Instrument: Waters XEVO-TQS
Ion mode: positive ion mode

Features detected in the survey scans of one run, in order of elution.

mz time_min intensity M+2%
268.562 4.94 9.9e6 -
252.877 4.94 9.8e6 -
760.555 4.94 9.8e6 -
542.222 4.96 1.1e7 -
832.498 4.96 1.0e7 -
578.068 4.96 9.7e6 -
362.794 4.97 1.1e7 -
609.561 4.97 1.1e7 -
799.535 4.99 1.5e7 -
542.286 4.99 1.3e7 -
250.701 4.99 1.1e7 -
349.159 4.99 1.0e7 -
534.221 4.99 9.9e6 -
799.343 5.01 1.7e7 -
402.355 5.01 1.2e7 -
542.350 5.01 1.2e7 -
252.749 5.01 9.4e6 -
348.967 5.03 1.1e7 -
800.175 5.04 1.5e7 -
800.495 5.04 1.2e7 -
402.419 5.06 1.0e7 -
832.754 5.06 1.0e7 -
144.875 5.08 1.3e7 -
154.862 5.08 1.0e7 -
686.371 5.08 1.0e7 -
542.094 5.10 1.3e7 -
252.813 5.10 9.5e6 -
801.135 5.12 1.2e7 -
402.035 5.12 1.0e7 -
460.480 5.12 9.9e6 -
799.471 5.13 1.6e7 -
487.941 5.13 1.1e7 -
162.225 5.13 1.0e7 -
800.879 5.15 1.3e7 -
388.656 5.15 1.1e7 -
799.215 5.17 1.8e7 -
800.047 5.17 1.5e7 -
251.149 5.17 9.8e6 -
799.407 5.19 1.7e7 -
516.618 5.20 1.1e7 -
542.478 5.20 1.1e7 -
349.095 5.20 1.0e7 -
487.877 5.22 1.2e7 -
610.265 5.22 1.1e7 -
362.794 5.24 1.1e7 -
251.021 5.24 1.1e7 -
488.261 5.24 1.0e7 -
250.637 5.24 9.9e6 -
534.157 5.24 9.6e6 -
534.029 5.24 9.4e6 -
832.626 5.27 1.0e7 -
542.030 5.27 1.0e7 -
161.841 5.27 1.0e7 -
162.161 5.29 1.2e7 -
801.199 5.29 1.2e7 -
832.434 5.29 1.1e7 -
356.521 5.31 1.1e7 -
155.118 5.31 1.0e7 -
349.223 5.31 1.0e7 -
252.877 5.34 1.0e7 -
760.427 5.36 1.1e7 -
533.965 5.36 9.4e6 -
798.319 5.38 1.1e7 -
459.967 5.38 1.1e7 -
609.497 5.38 1.0e7 -
460.287 5.40 1.1e7 -
610.329 5.40 1.0e7 -
832.242 5.40 9.5e6 -
622.106 5.40 8.8e6 -
622.170 5.42 9.3e6 -
832.306 5.43 1.1e7 -
516.554 5.45 1.1e7 -
154.990 5.45 9.2e6 -
490.053 5.47 9.8e6 -
144.683 5.54 1.1e7 -
578.260 5.54 1.1e7 -
145.067 5.56 1.3e7 -
161.841 5.56 1.1e7 -
800.495 5.56 1.1e7 -
356.521 5.56 1.0e7 -
800.751 5.57 1.3e7 -
801.007 5.57 1.2e7 -
161.713 5.57 1.1e7 -
542.222 5.57 1.1e7 -
832.306 5.57 1.0e7 -
577.876 5.57 9.4e6 -
490.181 5.57 9.1e6 -
402.291 5.59 1.1e7 -
832.434 5.59 1.0e7 -
832.178 5.59 1.0e7 -
487.941 5.59 9.8e6 -
610.393 5.59 9.5e6 -
666.144 5.61 9.4e6 -
831.730 5.64 1.0e7 -
609.817 5.66 1.5e7 -
578.388 5.66 1.0e7 -
542.158 5.66 1.0e7 -
622.170 5.66 8.9e6 -
542.350 5.68 1.1e7 -
516.618 5.68 1.0e7 -
685.539 5.70 1.7e7 -
760.491 5.70 1.1e7 -
710.246 5.70 1.0e7 -
251.149 5.70 9.3e6 -
460.223 5.73 1.1e7 -
253.005 5.73 1.1e7 -
490.117 5.73 1.0e7 -
533.901 5.73 9.8e6 -
666.208 5.73 9.4e6 -
570.323 5.73 9.1e6 -
799.855 5.75 1.5e7 -
460.159 5.75 1.2e7 -
516.554 5.75 1.0e7 -
154.990 5.75 9.0e6 -
750.890 5.77 1.0e7 -
162.225 5.77 1.0e7 -
622.298 5.79 9.8e6 -
161.649 5.80 1.0e7 -
459.967 5.80 9.9e6 -
402.419 5.82 1.0e7 -
621.978 5.84 1.2e7 -
490.053 5.84 1.1e7 -
542.158 5.84 1.0e7 -
666.144 5.84 9.9e6 -
578.068 5.86 1.1e7 -
666.080 5.86 1.0e7 -
144.683 5.86 9.9e6 -
402.355 5.87 1.1e7 -
542.030 5.87 9.4e6 -
800.495 5.89 1.3e7 -
181.367 5.89 1.2e7 -
516.106 5.89 1.2e7 -
622.106 5.89 9.8e6 -
799.919 5.91 1.5e7 -
253.133 5.91 1.2e7 -
610.265 5.91 1.1e7 -
490.117 5.91 9.4e6 -
666.208 5.94 1.0e7 -
760.747 5.94 9.4e6 -
402.163 5.98 1.3e7 -
542.286 5.98 1.1e7 -
799.983 6.00 1.7e7 -
239.754 6.00 9.6e6 -
359.146 6.01 1.3e7 -
356.521 6.01 1.2e7 -
750.826 6.01 1.1e7 -
799.727 6.03 1.6e7 -
250.573 6.03 1.3e7 -
577.812 6.03 1.2e7 -
402.227 6.03 1.2e7 -
832.114 6.03 1.1e7 -
831.986 6.03 9.3e6 -
268.498 6.05 1.4e7 -
610.137 6.05 1.3e7 -
516.298 6.05 1.1e7 -
489.925 6.05 1.1e7 -
356.457 6.07 1.2e7 -
666.208 6.09 9.6e6 -
358.825 6.10 2.1e7 -
356.841 6.10 1.6e7 -
401.971 6.10 1.1e7 -
801.199 6.10 1.0e7 -
610.201 6.12 1.2e7 -
622.234 6.14 1.2e7 -
760.491 6.14 1.2e7 -
516.362 6.14 1.1e7 -
799.663 6.16 1.7e7 -
622.298 6.16 1.2e7 -
578.324 6.16 1.1e7 -
402.035 6.16 1.1e7 -
800.815 6.17 1.2e7 -
750.762 6.17 1.2e7 -
542.414 6.17 1.1e7 -
542.350 6.17 1.1e7 -
800.559 6.17 1.1e7 -
445.949 6.17 1.0e7 -
358.953 6.19 1.8e7 -
358.761 6.19 1.8e7 -
798.319 6.19 1.1e7 -
358.569 6.21 2.0e7 -
358.441 6.21 1.8e7 -
358.313 6.21 1.5e7 -
686.179 6.21 1.4e7 -
666.144 6.21 1.0e7 -
516.426 6.21 1.0e7 -
162.225 6.24 1.3e7 -
250.509 6.24 1.0e7 -
800.303 6.26 1.3e7 -
709.990 6.26 1.2e7 -
621.850 6.26 1.1e7 -
832.178 6.26 9.2e6 -
542.222 6.28 1.3e7 -
356.457 6.28 1.2e7 -
710.246 6.30 9.9e6 -
446.013 6.30 9.8e6 -
542.286 6.31 1.2e7 -
145.003 6.31 1.1e7 -
357.097 6.33 1.4e7 -
800.943 6.35 1.1e7 -
686.243 6.37 1.3e7 -
